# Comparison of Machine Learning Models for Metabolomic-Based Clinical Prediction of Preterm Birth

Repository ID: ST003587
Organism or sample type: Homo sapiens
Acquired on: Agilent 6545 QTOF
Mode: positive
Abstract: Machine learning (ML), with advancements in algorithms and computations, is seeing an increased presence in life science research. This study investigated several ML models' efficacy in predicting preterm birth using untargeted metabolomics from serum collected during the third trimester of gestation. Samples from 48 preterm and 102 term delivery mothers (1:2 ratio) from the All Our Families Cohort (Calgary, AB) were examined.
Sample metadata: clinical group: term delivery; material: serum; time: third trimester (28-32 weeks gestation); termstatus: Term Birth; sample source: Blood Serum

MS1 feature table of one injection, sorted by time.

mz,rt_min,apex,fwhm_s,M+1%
664.877,4.66,7.9e2,14,-
476.267,4.66,7.7e2,13,-
183.062,4.67,4.7e3,3,8
205.044,4.67,1.7e3,3,-
243.113,4.67,1.4e3,4,-
199.027,4.67,8.2e2,3,-
652.882,4.67,8.0e2,13,98
307.100,4.67,7.9e2,3,-
931.541,4.67,7.7e2,19,-
719.408,4.68,2.2e3,16,67
539.266,4.68,1.3e3,3,-
587.335,4.68,9.7e2,13,-
275.125,4.68,9.6e2,4,-
233.115,4.68,8.9e2,3,-
167.106,4.68,8.8e2,4,-
400.219,4.68,8.5e2,4,-
672.878,4.69,1.5e3,13,-
372.257,4.69,9.9e2,6,-
279.119,4.69,8.9e2,7,-
262.089,4.69,7.8e2,3,-
273.130,4.69,2.6e3,6,-
625.373,4.69,2.2e3,12,-
750.425,4.69,1.0e3,18,-
671.876,4.69,9.4e2,16,73
471.736,4.70,2.5e3,3,45
699.440,4.70,1.6e3,10,42
728.914,4.70,1.4e3,10,-
727.410,4.70,1.3e3,10,-
678.396,4.70,1.3e3,17,-
615.346,4.70,8.1e2,15,-
257.135,4.70,2.1e3,5,-
143.036,4.70,1.8e3,4,-
211.057,4.70,1.5e3,4,-
261.157,4.70,1.1e3,3,-
189.052,4.70,8.9e2,5,-
267.120,4.71,4.0e3,3,15
103.054,4.71,2.2e3,3,-
143.118,4.71,1.5e3,3,-
213.073,4.71,1.4e3,3,-
291.080,4.71,1.2e3,3,-
350.224,4.71,1.2e3,12,-
335.136,4.71,4.7e3,3,18
386.204,4.71,4.4e3,3,18
163.549,4.71,3.9e3,3,-
728.413,4.71,2.0e3,12,36
283.114,4.71,1.3e3,8,-
301.161,4.71,1.1e3,9,-
670.881,4.71,8.1e2,13,-
679.886,4.71,8.0e2,13,-
569.313,4.72,5.9e3,3,23
452.735,4.72,1.7e3,4,63
733.423,4.72,8.1e2,25,-
564.355,4.73,8.0e2,3,-
774.942,4.73,1.7e3,11,57
219.098,4.74,2.5e3,3,-
480.191,4.74,2.5e3,4,48
783.946,4.74,1.8e3,10,89
727.909,4.74,8.3e2,12,-
238.143,4.74,2.4e3,4,-
943.410,4.74,1.5e3,3,54
677.397,4.75,3.4e3,11,-
320.463,4.75,3.3e3,3,43
834.497,4.75,2.6e3,15,-
597.765,4.75,2.0e3,4,68
775.444,4.75,1.8e3,11,53
608.756,4.75,1.7e3,3,68
411.495,4.75,1.4e3,3,65
216.099,4.75,1.1e3,3,-
160.075,4.75,9.0e2,7,-
726.414,4.75,8.8e2,14,-
616.738,4.75,8.5e2,3,61
838.977,4.75,7.9e2,12,-
343.135,4.75,1.6e3,3,-
361.147,4.75,9.8e2,4,-
642.869,4.75,8.9e2,13,84
363.478,4.76,2.8e3,3,51
736.440,4.76,2.3e3,14,-
536.730,4.76,1.6e3,3,49
451.217,4.76,1.2e3,3,-
525.739,4.76,4.9e3,3,51
839.481,4.76,1.9e3,11,76
544.712,4.76,1.7e3,4,58
405.758,4.76,1.5e3,11,-
592.344,4.76,1.1e3,13,42
382.485,4.77,5.7e3,3,58
573.223,4.77,3.5e3,3,54
830.476,4.77,1.9e3,14,77
565.239,4.77,1.8e3,4,49
251.174,4.77,1.4e3,3,-
576.231,4.77,1.1e3,3,55
782.944,4.77,9.7e2,13,90
840.484,4.77,8.0e2,14,-
121.088,4.77,7.7e2,3,-
791.455,4.77,7.6e2,15,58
387.809,4.78,1.0e3,2,-
495.275,4.78,8.9e2,4,-
126.091,4.78,1.7e3,4,-
355.135,4.78,8.4e2,5,-
255.120,4.79,3.7e3,4,14
895.014,4.79,1.6e3,11,-
886.512,4.79,1.5e3,12,62
414.234,4.79,1.3e3,20,25
261.065,4.79,7.6e2,3,-
391.192,4.79,2.3e3,6,18
791.997,4.79,1.5e3,6,-
131.001,4.79,7.8e2,5,-
306.205,4.80,3.3e3,3,20
655.279,4.80,2.9e3,4,58
345.150,4.80,2.0e3,4,-
791.798,4.80,1.2e3,5,-
838.479,4.80,9.8e2,18,-
917.527,4.80,7.8e2,17,-
451.680,4.80,2.5e3,3,55
886.389,4.80,1.3e3,3,49
674.252,4.80,1.1e3,3,59
158.117,4.80,9.1e2,3,-
894.013,4.80,8.5e2,15,97
896.017,4.80,7.8e2,11,62
666.270,4.81,3.5e3,4,56
432.707,4.81,3.4e3,3,47
301.456,4.81,1.8e3,3,53
449.837,4.81,1.5e3,4,57
792.199,4.81,1.2e3,4,-
676.669,4.81,8.0e2,4,115
211.141,4.81,7.7e2,4,-
886.010,4.81,1.3e3,12,-
698.404,4.81,9.1e2,14,61
251.124,4.82,5.1e3,9,12
165.088,4.82,3.6e3,4,-
197.078,4.82,1.6e3,3,-
895.516,4.82,1.4e3,12,35
837.482,4.82,7.6e2,18,94
249.109,4.83,2.7e3,4,15
951.050,4.83,1.2e3,10,76
257.099,4.83,8.3e2,6,-
613.339,4.83,2.4e3,3,32
95.085,4.83,1.7e3,4,-
580.345,4.83,1.4e3,8,37
215.125,4.83,1.3e3,5,-
275.124,4.83,8.0e2,4,-
318.164,4.84,2.0e3,3,28
788.465,4.84,2.0e3,15,-
941.544,4.84,1.5e3,12,79
949.547,4.84,9.1e2,17,-
140.546,4.84,8.0e2,4,-
172.133,4.84,2.2e3,7,-
123.080,4.84,2.0e3,4,-
224.125,4.84,1.5e3,3,-
191.067,4.84,1.3e3,6,-
203.066,4.84,8.7e2,7,-
527.817,4.84,8.5e2,14,-
698.904,4.84,7.8e2,12,-
297.179,4.85,1.8e3,4,-
212.126,4.85,1.6e3,9,-
538.808,4.85,1.5e3,16,31
151.075,4.85,1.4e3,3,-
958.572,4.85,1.3e3,16,-
416.283,4.85,7.6e2,6,-
201.111,4.85,2.6e3,4,-
355.210,4.85,1.8e3,3,-
483.274,4.85,1.5e3,14,-
950.549,4.85,1.4e3,11,-
997.579,4.85,1.2e3,12,-
226.076,4.85,1.2e3,5,-
137.059,4.85,1.0e3,4,-
455.261,4.85,9.2e2,4,-
263.086,4.85,8.0e2,4,-
209.114,4.86,2.3e3,10,-
942.546,4.86,1.2e3,13,-
247.054,4.86,8.6e2,5,-
231.122,4.86,7.8e2,6,-
109.101,4.86,9.7e2,7,-
225.109,4.87,5.7e3,7,-
317.156,4.87,2.6e3,9,-
461.292,4.87,1.1e3,14,-
789.462,4.87,1.1e3,19,-
516.826,4.87,1.0e3,15,-
753.938,4.87,8.3e2,12,97
135.091,4.87,7.9e2,3,-
229.104,4.87,5.6e3,3,8
846.505,4.87,3.8e3,18,43
352.164,4.87,3.0e3,3,17
957.571,4.87,2.7e3,15,-
594.844,4.87,1.2e3,15,-
472.283,4.87,8.6e2,14,63
483.776,4.87,7.8e2,16,-
372.224,4.88,1.7e3,3,-
227.088,4.88,8.9e2,19,-
572.359,4.89,8.6e2,14,-
162.089,4.89,8.6e2,3,-
997.078,4.89,8.5e2,11,92
140.107,4.89,1.0e3,4,-
315.137,4.89,1.0e3,4,-
900.529,4.89,8.8e2,23,74
703.413,4.90,1.1e3,12,49
809.472,4.90,9.6e2,12,79
309.130,4.90,9.5e2,4,-
239.124,4.91,3.9e3,4,14
213.110,4.91,8.7e2,6,-
483.288,4.91,1.6e3,3,-
